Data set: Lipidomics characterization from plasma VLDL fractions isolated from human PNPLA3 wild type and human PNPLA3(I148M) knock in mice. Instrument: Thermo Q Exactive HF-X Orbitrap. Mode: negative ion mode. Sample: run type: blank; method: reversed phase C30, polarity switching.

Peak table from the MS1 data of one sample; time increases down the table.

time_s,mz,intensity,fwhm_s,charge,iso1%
1212,486.952,1.1e5,6,-,-
1212,204.940,9.5e4,9,-,-
1213,738.706,1.4e5,10,-,-
1213,469.427,1.3e5,43,-,-
1213,498.423,1.2e5,19,-,-
1213,537.470,1.2e5,23,-,-
1213,664.591,2.3e5,63,-,-
1213,725.555,1.5e5,22,-,-
1213,203.060,1.4e5,7,-,-
1213,202.918,1.3e5,30,-,-
1213,720.653,1.3e5,10,-,-
1213,244.107,9.4e4,13,-,-
1214,249.213,1.9e5,11,-,-
1214,487.426,1.1e5,14,-,-
1215,490.859,1.4e5,54,-,-
1215,707.660,1.1e5,7,-,-
1215,231.110,1.0e5,18,-,-
1215,540.835,9.4e4,8,-,-
1216,506.872,2.0e5,45,-,-
1216,621.490,1.4e5,10,-,-
1216,236.930,1.3e5,9,-,-
1216,241.095,1.3e5,4,-,-
1216,462.323,9.8e4,10,-,-
1217,248.826,1.4e5,5,-,-
1217,879.876,1.2e5,18,-,-
1218,508.894,1.9e5,58,-,-
1218,581.512,1.8e5,151,-,-
1218,314.109,1.6e5,11,-,-
1218,710.647,1.2e5,3,-,-
1218,715.613,1.1e5,7,-,-
1218,851.845,1.0e5,4,-,-
1219,625.606,2.6e5,103,-,-
1219,492.856,2.0e5,19,-,-
1219,292.090,1.5e5,13,-,-
1219,246.977,1.4e5,49,-,-
1219,362.876,1.3e5,10,-,-
1219,563.542,2.0e5,76,-,-
1219,329.158,1.6e5,55,-,-
1219,541.508,1.3e5,6,-,-
1219,213.099,1.2e5,4,-,-
1219,846.875,1.2e5,7,-,-
1219,681.669,1.2e5,7,-,-
1219,607.526,1.1e5,5,-,-
1219,661.652,1.1e5,12,-,-
1220,864.848,1.4e5,8,-,-
1221,542.855,1.7e5,35,-,-
1221,245.989,1.7e5,16,-,-
1221,494.853,1.6e5,15,-,-
1221,638.597,1.5e5,7,-,-
1221,572.888,1.2e5,16,-,-
1221,212.988,1.1e5,10,-,-
1221,367.907,9.8e4,7,-,-
1222,330.112,2.5e5,90,-,-
1222,539.531,2.2e5,24,-,-
1222,854.962,2.0e5,46,-,-
1222,627.583,2.0e5,9,-,-
1222,719.587,1.7e5,85,-,-
1222,775.713,1.4e5,17,-,-
1222,200.919,1.3e5,7,-,-
1222,773.643,1.3e5,9,-,-
1222,227.028,8.8e4,11,-,-
1223,586.838,2.0e5,83,-,-
1223,887.917,1.1e5,4,-,-
1223,530.935,1.1e5,6,-,-
1223,371.169,9.6e4,10,-,-
1224,702.588,1.9e5,4,-,-
1224,247.980,1.3e5,6,-,-
1224,229.050,1.1e5,5,-,-
1224,606.591,1.0e5,8,-,-
1225,249.010,2.3e5,17,-,-
1225,414.125,1.6e5,57,-,-
1225,204.970,1.0e5,8,-,-
1226,530.471,2.1e5,147,-,-
1226,1029.874,1.6e5,42,-,-
1226,851.844,1.5e5,7,-,-
1226,873.902,1.4e5,13,-,-
1226,565.502,1.3e5,9,-,-
1226,286.027,9.5e4,5,-,-
1226,384.083,1.7e5,56,-,-
1226,655.616,1.4e5,9,-,-
1226,505.904,1.3e5,11,-,-
1226,287.070,1.2e5,23,-,-
1226,244.107,1.2e5,16,-,-
1226,281.943,1.0e5,8,-,-
1227,454.436,1.8e5,14,-,-
1227,229.037,1.6e5,18,-,-
1228,571.519,2.9e5,58,-,-
1228,543.488,2.7e5,56,-,-
1228,781.755,2.4e5,7,-,-
1228,358.086,1.7e5,88,-,-
1228,656.886,1.5e5,39,-,-
1228,832.859,1.4e5,16,-,-
1228,504.877,1.4e5,26,-,-
1228,568.892,1.2e5,26,-,-
1228,1305.953,1.2e5,7,-,-
1228,386.130,1.2e5,12,-,-
1228,238.932,1.0e5,9,-,-
1229,511.455,2.3e5,74,-,-
1229,744.599,1.5e5,18,-,-
1229,1733.942,1.5e5,17,-,-
